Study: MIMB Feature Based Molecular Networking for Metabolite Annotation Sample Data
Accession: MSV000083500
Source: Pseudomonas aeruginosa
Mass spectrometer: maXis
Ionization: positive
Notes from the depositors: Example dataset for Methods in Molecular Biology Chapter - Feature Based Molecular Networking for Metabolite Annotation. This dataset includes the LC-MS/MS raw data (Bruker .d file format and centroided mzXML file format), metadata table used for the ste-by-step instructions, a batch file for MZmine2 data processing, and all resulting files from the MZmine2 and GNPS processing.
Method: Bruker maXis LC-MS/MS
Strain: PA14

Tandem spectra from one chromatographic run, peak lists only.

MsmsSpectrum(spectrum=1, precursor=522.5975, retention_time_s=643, ions=[(85.1019, 1), (88.0504, 1), (106.9690, 2), (139.0325, 2), (146.1074, 2), (153.0403, 2), (163.0057, 2), (182.0804, 2), (189.1489, 1), (199.1714, 1), (259.1296, 1), (266.2077, 1), (270.3205, 4), (287.1429, 1), (298.3470, 3), (327.1115, 1), (345.1060, 1), (420.9541, 2), (437.2372, 2), (444.3172, 1), (445.3333, 1), (477.2348, 1), (480.5834, 1), (519.2616, 35), (519.5594, 1), (520.2659, 18), (520.3458, 1), (522.5977, 100)])

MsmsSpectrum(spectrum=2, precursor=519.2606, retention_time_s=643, ions=[(135.9755, 3), (137.0517, 2), (138.0059, 3), (142.9449, 3), (153.0911, 3), (155.0667, 3), (227.2021, 4), (266.1688, 3), (267.2723, 2), (270.3139, 5), (287.0147, 2), (296.3364, 3), (298.3512, 4), (303.1288, 4), (405.1431, 2), (437.2484, 4), (443.2658, 3), (443.3357, 2), (503.3069, 2), (507.1465, 3), (516.2924, 3), (516.4011, 6), (516.4388, 2), (517.2253, 3), (517.3086, 3), (517.3431, 13), (517.3730, 13), (519.2620, 100)])

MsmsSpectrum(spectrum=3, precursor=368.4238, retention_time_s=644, ions=[(60.0838, 4), (61.0850, 2), (104.9918, 1), (135.0019, 2), (153.0168, 2), (169.0956, 1), (171.1569, 1), (172.2012, 1), (195.0291, 2), (195.0596, 1), (207.0752, 1), (209.0772, 3), (244.1737, 1), (303.0872, 1), (311.1824, 2), (324.3271, 24), (325.3306, 6), (326.3341, 2), (327.3276, 1), (366.2225, 1), (368.4242, 100)])

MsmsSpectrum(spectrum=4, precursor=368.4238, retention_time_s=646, ions=[(79.0554, 3), (95.0841, 2), (135.0028, 4), (185.1106, 2), (255.2336, 2), (257.1312, 3), (261.1285, 4), (293.0849, 3), (299.2238, 3), (324.3248, 23), (325.3306, 11), (347.1970, 2), (368.4240, 100)])

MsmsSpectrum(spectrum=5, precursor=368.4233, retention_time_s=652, ions=[(85.1016, 1), (123.0434, 1), (131.0796, 1), (135.0022, 2), (137.1268, 1), (155.1818, 1), (157.0803, 1), (165.0882, 1), (180.1447, 1), (181.0827, 1), (191.1085, 1), (192.1044, 1), (198.9970, 1), (204.9575, 1), (205.1085, 1), (225.1111, 1), (235.0975, 1), (250.0658, 1), (268.2707, 1), (289.1413, 1), (289.1731, 1), (298.2437, 1), (311.1786, 1), (324.3235, 26), (325.3301, 8), (326.3289, 2), (364.0107, 1), (368.4234, 100)])

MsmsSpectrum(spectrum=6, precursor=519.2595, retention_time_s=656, ions=[(118.0675, 2), (125.0251, 2), (132.9825, 2), (135.0049, 4), (157.0274, 2), (161.0198, 2), (182.1905, 2), (207.1372, 2), (213.0106, 2), (215.1711, 2), (217.0991, 2), (229.1002, 2), (270.3180, 2), (284.2636, 2), (296.3420, 2), (335.9950, 2), (341.2557, 2), (348.0282, 2), (381.1691, 5), (455.0737, 2), (481.0637, 2), (515.3550, 4), (515.3965, 4), (516.4001, 5), (517.2025, 4), (517.2325, 6), (517.3764, 11), (519.2620, 100)])

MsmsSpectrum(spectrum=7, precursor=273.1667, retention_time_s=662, ions=[(82.0665, 9), (90.9757, 7), (91.0537, 10), (97.1041, 9), (119.0581, 6), (122.0922, 6), (135.0038, 14), (146.0922, 6), (147.0057, 12), (147.0564, 11), (150.0651, 19), (152.1455, 5), (155.0653, 7), (158.0946, 5), (172.0903, 7), (175.0555, 6), (176.0838, 6), (177.1529, 7), (179.0836, 10), (189.1121, 5), (190.1438, 6), (202.1571, 8), (226.0738, 6), (228.0831, 6), (256.2633, 11), (270.1829, 5), (271.1500, 11), (273.1660, 100)])

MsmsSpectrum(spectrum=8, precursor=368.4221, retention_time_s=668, ions=[(60.0813, 1), (71.0508, 1), (71.0866, 2), (81.0708, 1), (89.0588, 1), (101.0605, 1), (132.9861, 1), (135.0013, 2), (136.9419, 1), (142.9384, 1), (144.1023, 1), (150.9746, 1), (151.0771, 1), (157.0832, 1), (160.0955, 1), (184.9794, 1), (215.1224, 1), (219.1183, 1), (222.9736, 1), (239.1115, 1), (249.0235, 1), (257.2135, 1), (269.1248, 1), (324.3250, 27), (325.3271, 5), (326.3326, 2), (365.1380, 1), (368.4229, 100)])

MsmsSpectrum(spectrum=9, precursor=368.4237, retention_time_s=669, ions=[(60.0824, 2), (67.0560, 1), (86.0598, 1), (95.0840, 1), (101.0605, 1), (107.9677, 2), (121.0624, 1), (135.0019, 4), (151.0945, 1), (154.9719, 1), (177.0182, 1), (178.9905, 1), (181.1586, 1), (184.8876, 1), (199.0946, 2), (222.1468, 1), (237.1173, 1), (249.1798, 1), (259.0498, 1), (283.2598, 1), (307.3162, 1), (324.3236, 26), (325.3278, 5), (327.4065, 1), (365.1553, 1), (366.2636, 1), (366.4140, 1), (368.4233, 100)])

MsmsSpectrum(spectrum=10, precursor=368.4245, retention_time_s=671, ions=[(57.0707, 1), (60.0827, 1), (71.0880, 1), (72.0913, 1), (87.0427, 1), (101.0625, 1), (135.0032, 2), (157.0983, 1), (159.0914, 1), (161.0237, 1), (167.0076, 1), (175.0367, 1), (175.0846, 1), (183.0610, 1), (184.8920, 1), (217.0799, 1), (267.2697, 1), (282.1568, 1), (283.2630, 2), (289.1763, 1), (301.0021, 1), (301.1744, 1), (307.1595, 1), (324.3246, 35), (325.3298, 7), (352.3225, 1), (366.1255, 1), (368.4247, 100)])

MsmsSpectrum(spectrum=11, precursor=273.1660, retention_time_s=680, ions=[(77.0399, 10), (88.0767, 15), (103.0121, 6), (104.9900, 5), (106.0867, 15), (121.0763, 6), (129.0418, 7), (135.0016, 14), (146.0802, 7), (149.9761, 7), (151.0577, 5), (155.0877, 10), (158.1889, 6), (160.0897, 5), (161.1053, 6), (161.1232, 13), (178.0783, 9), (184.8918, 6), (185.1212, 6), (214.2498, 5), (218.1059, 6), (229.1301, 5), (230.1449, 9), (234.0653, 6), (270.2181, 8), (270.3167, 5), (271.1538, 10), (273.1650, 100)])

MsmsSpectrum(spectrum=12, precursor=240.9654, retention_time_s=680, ions=[(90.9767, 100), (104.9933, 45), (106.9511, 17), (107.9650, 10), (124.9983, 12), (135.0530, 10), (152.9638, 10), (157.0819, 37), (158.0929, 11), (162.0118, 11), (163.1041, 11), (164.0823, 12), (166.0014, 10), (171.0987, 42), (172.9788, 24), (174.0161, 17), (175.0324, 29), (176.0646, 11), (177.0078, 10), (184.9851, 16), (192.1392, 10), (196.1141, 11), (197.1204, 10), (226.2168, 19), (237.1114, 17), (238.1384, 18), (238.2146, 10), (239.0345, 11)])

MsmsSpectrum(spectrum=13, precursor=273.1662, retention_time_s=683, ions=[(72.0817, 8), (91.0550, 6), (101.9935, 7), (106.0864, 6), (109.1009, 7), (110.0765, 12), (118.0690, 5), (134.1014, 9), (135.0105, 11), (146.0917, 6), (148.0870, 6), (153.0691, 6), (172.0862, 9), (177.1482, 6), (179.1086, 7), (183.0894, 6), (185.0460, 6), (186.2196, 7), (193.1618, 6), (204.1739, 7), (205.1017, 6), (256.2643, 9), (270.3118, 8), (271.1511, 8), (273.1663, 100)])

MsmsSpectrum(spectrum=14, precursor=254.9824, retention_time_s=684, ions=[(89.0619, 8), (90.9782, 19), (101.0590, 10), (104.9929, 100), (107.9660, 16), (141.1263, 8), (157.0821, 10), (158.9999, 9), (171.0556, 8), (171.1006, 8), (172.9791, 15), (174.0127, 9), (175.0344, 11), (177.0207, 13), (178.0506, 10), (185.1139, 22), (190.0241, 9), (190.9149, 10), (191.0279, 8), (193.1948, 10), (195.0925, 8), (196.1118, 9), (199.0416, 9), (213.2462, 8), (216.1225, 17), (219.1233, 9), (251.0851, 8), (251.1601, 10)])

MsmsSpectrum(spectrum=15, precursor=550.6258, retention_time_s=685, ions=[(296.3289, 1), (298.3449, 4), (299.3538, 1), (550.6263, 100)])

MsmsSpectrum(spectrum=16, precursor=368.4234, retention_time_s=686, ions=[(60.0827, 1), (67.0562, 1), (71.0862, 2), (89.9944, 1), (93.0700, 1), (121.1013, 1), (132.9865, 1), (135.0041, 3), (137.1136, 1), (139.0374, 1), (139.9151, 1), (143.0839, 1), (147.0007, 1), (147.1153, 1), (148.9599, 1), (157.0830, 2), (165.0881, 1), (194.0953, 1), (215.1204, 1), (267.2676, 1), (288.1489, 1), (308.1399, 1), (311.2902, 1), (324.3246, 32), (325.3302, 7), (366.0585, 1), (366.4174, 1), (368.4230, 100)])

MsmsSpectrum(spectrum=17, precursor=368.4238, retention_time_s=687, ions=[(60.0850, 2), (85.1015, 2), (86.0980, 1), (87.9778, 1), (89.0621, 1), (97.0946, 1), (103.1254, 1), (104.9942, 1), (113.1315, 1), (134.0378, 1), (166.9524, 1), (167.0090, 1), (185.1123, 1), (217.0753, 1), (241.0443, 1), (267.2651, 1), (268.2011, 1), (273.1681, 1), (301.2121, 1), (303.1441, 1), (313.1940, 1), (322.3134, 1), (324.3257, 23), (325.2168, 1), (325.3315, 6), (326.3307, 1), (365.2248, 1), (368.4229, 100)])

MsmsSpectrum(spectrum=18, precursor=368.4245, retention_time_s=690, ions=[(60.0844, 2), (71.0871, 1), (84.0905, 1), (85.1031, 3), (87.0489, 1), (104.9936, 1), (109.1047, 1), (132.9868, 1), (135.0013, 2), (136.0065, 1), (150.9774, 1), (156.9940, 1), (157.0826, 1), (171.0627, 1), (257.1139, 1), (268.2664, 1), (288.1604, 1), (289.1392, 1), (297.0905, 1), (302.0666, 1), (307.1524, 1), (324.3263, 37), (325.3299, 9), (326.3329, 2), (365.1537, 1), (365.2637, 1), (366.4128, 1), (368.4245, 100)])

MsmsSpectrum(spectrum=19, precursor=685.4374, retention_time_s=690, ions=[(99.1192, 2), (103.0156, 2), (131.0729, 3), (137.0902, 2), (172.9397, 2), (174.0179, 2), (175.0348, 2), (215.1204, 2), (229.1051, 2), (240.9742, 2), (251.0939, 2), (254.9852, 3), (265.1658, 2), (281.0453, 2), (284.9939, 2), (329.0251, 2), (341.0113, 2), (403.7498, 2), (489.3275, 2), (495.2820, 2), (496.2693, 2), (535.2393, 5), (552.3318, 2), (608.3967, 4), (609.3962, 3), (664.4498, 4), (682.4257, 3), (685.4334, 100)])

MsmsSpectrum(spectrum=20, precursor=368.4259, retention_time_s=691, ions=[(58.0662, 1), (60.0837, 2), (83.0910, 2), (85.1016, 2), (107.9667, 1), (115.0781, 1), (118.9729, 1), (124.1173, 1), (132.9874, 1), (135.0029, 5), (151.1539, 1), (157.0833, 1), (165.1701, 1), (173.9954, 1), (174.0143, 1), (191.0293, 1), (220.2053, 1), (284.2729, 1), (299.2176, 1), (302.2179, 1), (312.3317, 1), (324.3271, 29), (325.3303, 9), (326.3308, 1), (327.2123, 1), (365.2525, 1), (366.3061, 1), (368.4265, 100)])

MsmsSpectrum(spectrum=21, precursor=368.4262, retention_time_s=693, ions=[(60.0830, 2), (71.0871, 1), (77.0405, 1), (86.0981, 1), (95.0859, 2), (101.0629, 1), (104.9921, 1), (109.1113, 1), (111.1170, 1), (135.0016, 3), (135.1163, 1), (137.0130, 1), (142.0602, 1), (155.0673, 1), (157.0910, 1), (165.0567, 1), (175.0349, 1), (230.0975, 1), (298.1558, 1), (301.1044, 1), (301.1675, 1), (313.1972, 1), (321.1404, 1), (323.7073, 1), (324.3262, 25), (325.3320, 8), (326.3359, 3), (368.4259, 100)])

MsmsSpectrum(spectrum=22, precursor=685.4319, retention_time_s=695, ions=[(131.0741, 2), (134.9984, 4), (159.0433, 2), (177.1093, 4), (186.1525, 2), (219.1324, 2), (227.1989, 2), (231.9505, 3), (242.1694, 2), (327.1126, 2), (367.0226, 2), (420.0647, 3), (496.2739, 2), (497.2650, 5), (500.4755, 3), (503.3400, 2), (519.2641, 3), (552.3340, 3), (553.3367, 3), (555.1786, 2), (608.3900, 4), (664.4655, 3), (681.5527, 4), (682.1094, 3), (682.5588, 2), (683.5227, 2), (683.5757, 3), (685.4330, 100)])

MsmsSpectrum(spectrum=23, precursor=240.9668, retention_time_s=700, ions=[(90.9791, 23), (104.9934, 100), (107.9663, 8), (123.0807, 9), (138.0911, 8), (157.0841, 44), (158.9985, 9), (161.0188, 14), (163.1003, 9), (171.1006, 41), (172.9314, 8), (172.9837, 26), (173.0806, 18), (174.0127, 11), (174.0550, 9), (175.0330, 24), (177.0107, 10), (185.1349, 8), (193.9930, 8), (197.1109, 17), (202.1015, 9), (222.1290, 8), (236.1715, 8), (237.1138, 9), (237.1444, 8), (238.1361, 13), (238.1577, 13), (239.1595, 11)])

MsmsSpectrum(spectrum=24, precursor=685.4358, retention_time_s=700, ions=[(80.9550, 3), (106.9504, 5), (157.0337, 3), (191.0373, 3), (215.1223, 3), (221.1702, 2), (222.0845, 3), (237.1089, 3), (255.2313, 3), (263.0677, 3), (265.1631, 3), (338.1229, 2), (379.2130, 2), (400.1485, 2), (464.2787, 3), (496.2844, 3), (517.2979, 3), (552.3348, 5), (553.3325, 3), (608.3912, 7), (647.0144, 3), (664.4514, 5), (681.5291, 4), (681.5790, 4), (681.9280, 3), (682.5599, 3), (683.5796, 3), (685.4359, 100)])

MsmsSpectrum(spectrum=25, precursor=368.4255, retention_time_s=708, ions=[(60.0829, 2), (86.0969, 1), (87.0447, 1), (95.0847, 1), (101.0616, 1), (102.1277, 1), (121.0666, 1), (122.0335, 1), (126.9747, 1), (135.0023, 1), (136.0054, 1), (150.0236, 1), (151.1111, 1), (151.1504, 1), (151.9521, 1), (178.1297, 1), (203.0723, 1), (211.9483, 1), (236.1285, 1), (273.1671, 1), (287.8967, 1), (289.1107, 1), (305.1668, 1), (307.3090, 2), (324.3288, 26), (325.3304, 7), (326.3324, 1), (368.4258, 100)])

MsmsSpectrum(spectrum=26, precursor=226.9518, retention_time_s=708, ions=[(83.0898, 13), (90.9782, 100), (101.0569, 11), (104.9504, 12), (125.1347, 12), (135.1196, 13), (147.0571, 13), (149.0705, 11), (157.0853, 63), (158.0920, 14), (160.0728, 11), (161.0191, 37), (163.0404, 12), (183.0168, 13), (183.0845, 13), (185.0706, 12), (188.0944, 11), (188.1185, 12), (189.1150, 12), (190.1013, 11), (208.2085, 12), (211.1264, 14), (212.0791, 11), (223.1398, 11), (225.0812, 12)])

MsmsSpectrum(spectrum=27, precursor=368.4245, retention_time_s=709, ions=[(71.0888, 1), (82.9446, 1), (85.1034, 1), (86.0981, 2), (87.9780, 1), (95.0867, 3), (102.1291, 1), (103.9861, 1), (109.1011, 1), (121.0678, 1), (135.0048, 3), (135.0792, 1), (136.0076, 1), (142.9448, 1), (157.0842, 1), (167.0055, 1), (170.1003, 1), (171.0665, 1), (171.0995, 2), (192.1486, 1), (268.2458, 1), (302.1354, 1), (322.3594, 1), (324.2790, 1), (324.3254, 35), (325.3307, 9), (326.3333, 2), (368.4246, 100)])

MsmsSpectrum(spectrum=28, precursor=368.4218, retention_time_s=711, ions=[(60.0838, 1), (71.0870, 2), (85.1009, 2), (104.9930, 1), (109.1000, 1), (135.0027, 2), (137.0546, 1), (137.0966, 1), (150.9753, 1), (157.0832, 2), (161.0231, 1), (167.0084, 2), (175.0340, 1), (179.0662, 1), (211.1382, 1), (213.0847, 1), (217.0466, 1), (232.1064, 1), (282.1478, 1), (283.2630, 1), (299.1196, 1), (299.2094, 1), (301.1704, 1), (305.1645, 1), (310.2705, 1), (324.3249, 29), (325.3297, 5), (368.4235, 100)])

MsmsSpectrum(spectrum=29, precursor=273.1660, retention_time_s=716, ions=[(89.0294, 6), (100.0741, 13), (102.0936, 7), (119.0891, 6), (122.0970, 6), (124.0970, 6), (133.1008, 7), (135.0010, 33), (135.0795, 6), (146.0673, 6), (147.1156, 5), (158.0941, 8), (184.0795, 7), (191.0237, 7), (191.0826, 5), (195.0726, 5), (196.0988, 5), (197.1053, 5), (203.0868, 7), (209.1331, 5), (230.1429, 10), (254.2436, 5), (256.2653, 8), (273.1678, 100)])

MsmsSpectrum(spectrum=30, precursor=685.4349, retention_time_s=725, ions=[(89.0609, 4), (104.9952, 3), (133.0866, 5), (225.0432, 2), (298.2751, 3), (311.2942, 3), (315.0492, 3), (325.0771, 3), (339.0177, 2), (341.0191, 3), (355.0623, 3), (471.3337, 2), (496.2714, 4), (552.3281, 5), (553.3297, 3), (555.3633, 2), (608.4010, 3), (609.3922, 5), (618.1185, 2), (649.0018, 3), (664.4639, 4), (666.4643, 3), (680.5143, 2), (681.4072, 3), (683.4341, 4), (683.5167, 3), (683.5756, 3), (685.4359, 100)])

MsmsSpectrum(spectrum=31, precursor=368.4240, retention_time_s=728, ions=[(71.0857, 1), (101.0610, 1), (103.0537, 1), (104.9949, 1), (135.0025, 2), (137.0695, 1), (137.1353, 1), (139.0733, 1), (142.9353, 1), (159.0796, 1), (167.0057, 1), (170.0836, 1), (196.1127, 1), (221.0788, 1), (236.1060, 1), (253.9601, 1), (273.1620, 1), (277.0423, 1), (279.0580, 1), (284.2676, 1), (287.3242, 1), (299.0170, 1), (307.1879, 1), (322.3111, 1), (324.1483, 1), (324.3247, 38), (325.3314, 6), (368.4245, 100)])

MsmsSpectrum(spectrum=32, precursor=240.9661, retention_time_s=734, ions=[(90.9773, 79), (93.0717, 8), (104.9922, 100), (105.0353, 14), (123.0806, 7), (125.0319, 8), (129.0513, 8), (135.0022, 8), (136.1001, 8), (138.0764, 9), (155.1607, 8), (157.0857, 73), (159.0640, 8), (171.0990, 24), (172.9814, 15), (173.0179, 9), (174.0220, 10), (174.1282, 8), (174.9952, 7), (179.0945, 12), (181.1334, 7), (194.0781, 7), (198.9933, 8), (203.1029, 7), (214.1421, 8), (223.1533, 8), (229.1379, 8), (239.0911, 8)])

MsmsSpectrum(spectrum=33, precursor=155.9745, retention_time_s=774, ions=[(66.9893, 2), (70.9611, 4), (71.9605, 3), (72.9395, 12), (74.9330, 6), (75.0102, 4), (76.9305, 4), (81.9967, 2), (82.9990, 2), (87.0297, 2), (90.9486, 2), (98.9759, 100), (114.9482, 7), (116.0407, 3), (116.9846, 11), (117.0039, 3), (125.0851, 3), (131.9955, 2), (132.0589, 2), (132.9580, 17), (133.9725, 2), (134.0145, 2), (134.9620, 2), (135.0580, 2), (142.9527, 10), (143.9522, 3), (144.9556, 4), (149.0605, 2)])

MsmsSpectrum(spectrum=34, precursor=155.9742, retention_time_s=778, ions=[(52.0568, 9), (58.9644, 8), (71.9405, 7), (72.9390, 50), (98.9756, 100), (100.9454, 10), (132.9614, 6)])

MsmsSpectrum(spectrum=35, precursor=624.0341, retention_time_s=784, ions=[(289.9435, 1), (290.9274, 1), (331.9525, 1), (351.9617, 1), (353.9561, 1), (393.9716, 3), (413.9764, 1), (415.9729, 2), (455.9860, 2), (475.9948, 3), (477.9885, 5), (540.0060, 12), (541.0084, 1), (558.0165, 4), (622.0290, 100), (624.0333, 3)])

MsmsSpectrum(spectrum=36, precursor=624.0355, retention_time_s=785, ions=[(289.9453, 1), (331.9559, 1), (351.9592, 1), (393.9711, 3), (413.9760, 2), (415.9746, 1), (455.9874, 2), (475.9965, 3), (477.9889, 4), (540.0062, 10), (541.0104, 1), (558.0186, 4), (622.0292, 100), (624.0341, 2)])

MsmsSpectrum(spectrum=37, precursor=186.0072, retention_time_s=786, ions=[(80.9962, 6), (84.9608, 48), (97.9686, 72), (97.9918, 9), (98.9760, 100), (99.9696, 12), (101.9503, 34), (104.9941, 28), (105.9635, 8), (110.9550, 6), (113.9630, 11), (119.9671, 13), (125.9885, 6), (126.9679, 13), (127.0122, 6), (127.9774, 12), (132.9998, 17), (140.0029, 7), (140.9747, 7), (141.9607, 17), (143.9986, 12), (145.0010, 7), (146.0186, 44), (149.9428, 12), (156.9772, 5), (161.0119, 6), (163.0237, 6), (171.0212, 7)])

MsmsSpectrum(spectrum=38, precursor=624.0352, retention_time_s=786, ions=[(267.9410, 1), (289.9432, 1), (331.9534, 1), (351.9602, 1), (393.9701, 3), (413.9772, 2), (415.9734, 2), (455.9884, 2), (475.9928, 3), (477.9908, 5), (540.0068, 12), (541.0104, 1), (558.0170, 4), (622.0294, 100), (624.0358, 3)])

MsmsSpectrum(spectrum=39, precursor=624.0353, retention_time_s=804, ions=[(269.9371, 1), (331.9534, 2), (351.9609, 1), (393.9708, 3), (413.9775, 2), (415.9716, 2), (455.9898, 2), (457.9835, 1), (475.9956, 4), (477.9891, 5), (540.0063, 11), (541.0095, 1), (558.0177, 3), (622.0291, 100), (624.0345, 3)])

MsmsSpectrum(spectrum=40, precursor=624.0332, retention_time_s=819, ions=[(331.9549, 1), (393.9710, 3), (413.9776, 2), (415.9730, 2), (455.9876, 2), (475.9944, 3), (477.9908, 4), (540.0065, 12), (541.0108, 1), (558.0179, 3), (622.0292, 100), (624.0334, 3)])

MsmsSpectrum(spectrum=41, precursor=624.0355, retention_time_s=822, ions=[(289.9434, 1), (331.9545, 1), (351.9594, 1), (393.9716, 3), (413.9787, 1), (415.9700, 1), (455.9870, 3), (475.9940, 3), (477.9904, 5), (540.0051, 11), (541.0089, 1), (558.0176, 3), (622.0291, 100), (624.0329, 2)])

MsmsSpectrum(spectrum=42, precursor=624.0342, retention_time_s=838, ions=[(331.9539, 2), (351.9624, 1), (393.9706, 2), (413.9750, 2), (415.9741, 2), (455.9869, 2), (475.9928, 3), (477.9909, 4), (540.0059, 10), (541.0090, 2), (558.0167, 3), (622.0289, 100), (624.0337, 3)])

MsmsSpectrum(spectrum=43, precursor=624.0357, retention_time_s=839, ions=[(331.9550, 1), (351.9599, 1), (393.9705, 3), (413.9768, 1), (415.9733, 2), (455.9875, 2), (457.9843, 1), (475.9944, 3), (477.9900, 5), (540.0056, 10), (541.0088, 1), (558.0156, 4), (622.0291, 100), (624.0350, 3)])

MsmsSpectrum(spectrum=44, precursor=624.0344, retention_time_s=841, ions=[(289.9441, 1), (393.9726, 3), (413.9760, 2), (415.9723, 2), (455.9878, 2), (475.9944, 2), (477.9887, 5), (540.0059, 11), (541.0097, 1), (558.0171, 3), (622.0286, 100), (624.0333, 3)])

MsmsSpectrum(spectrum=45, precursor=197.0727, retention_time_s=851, ions=[(70.9597, 6), (98.9771, 27), (106.9907, 7), (111.9857, 41), (112.9875, 8), (114.9474, 32), (115.9794, 13), (116.9772, 15), (117.9324, 6), (126.9677, 7), (128.9480, 7), (132.9576, 68), (135.0433, 27), (138.9635, 10), (140.0029, 7), (140.9579, 15), (142.9528, 92), (143.9540, 8), (151.9807, 7), (153.9796, 5), (155.9738, 100), (156.9756, 9), (157.9727, 7), (158.0134, 5), (159.9684, 5), (169.0737, 6), (181.9818, 6), (197.0704, 35)])

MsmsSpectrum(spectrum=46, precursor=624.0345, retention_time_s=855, ions=[(331.9533, 1), (393.9724, 2), (413.9791, 2), (415.9732, 2), (455.9872, 2), (475.9930, 3), (477.9884, 4), (540.0068, 11), (541.0128, 2), (558.0190, 4), (622.0289, 100), (624.0330, 2)])

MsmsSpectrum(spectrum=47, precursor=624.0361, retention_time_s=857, ions=[(331.9542, 2), (351.9604, 1), (393.9702, 2), (413.9769, 2), (415.9746, 1), (455.9869, 2), (475.9922, 2), (477.9906, 4), (540.0059, 11), (541.0134, 1), (558.0181, 3), (622.0291, 100), (624.0348, 3)])

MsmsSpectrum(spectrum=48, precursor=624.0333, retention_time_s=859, ions=[(331.9557, 1), (351.9621, 1), (393.9688, 3), (413.9767, 2), (415.9740, 2), (455.9867, 2), (475.9950, 2), (477.9887, 4), (540.0062, 10), (541.0086, 1), (558.0177, 3), (622.0292, 100), (624.0323, 2)])

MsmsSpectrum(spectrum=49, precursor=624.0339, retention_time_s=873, ions=[(331.9544, 1), (351.9594, 1), (393.9708, 2), (413.9764, 2), (455.9898, 2), (475.9931, 2), (477.9882, 4), (540.0065, 11), (541.0085, 1), (558.0161, 4), (622.0284, 100), (624.0336, 2)])

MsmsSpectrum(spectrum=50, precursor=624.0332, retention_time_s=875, ions=[(269.9372, 1), (331.9547, 2), (351.9597, 1), (393.9695, 2), (413.9775, 1), (415.9723, 2), (455.9875, 2), (475.9930, 3), (477.9902, 4), (540.0050, 11), (541.0102, 1), (558.0169, 3), (622.0287, 100), (624.0327, 2)])

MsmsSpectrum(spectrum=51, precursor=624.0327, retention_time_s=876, ions=[(331.9532, 2), (351.9595, 1), (393.9707, 2), (413.9791, 1), (415.9721, 2), (455.9865, 2), (475.9945, 2), (477.9907, 4), (540.0076, 10), (541.0103, 1), (558.0167, 3), (622.0294, 100), (624.0369, 2)])
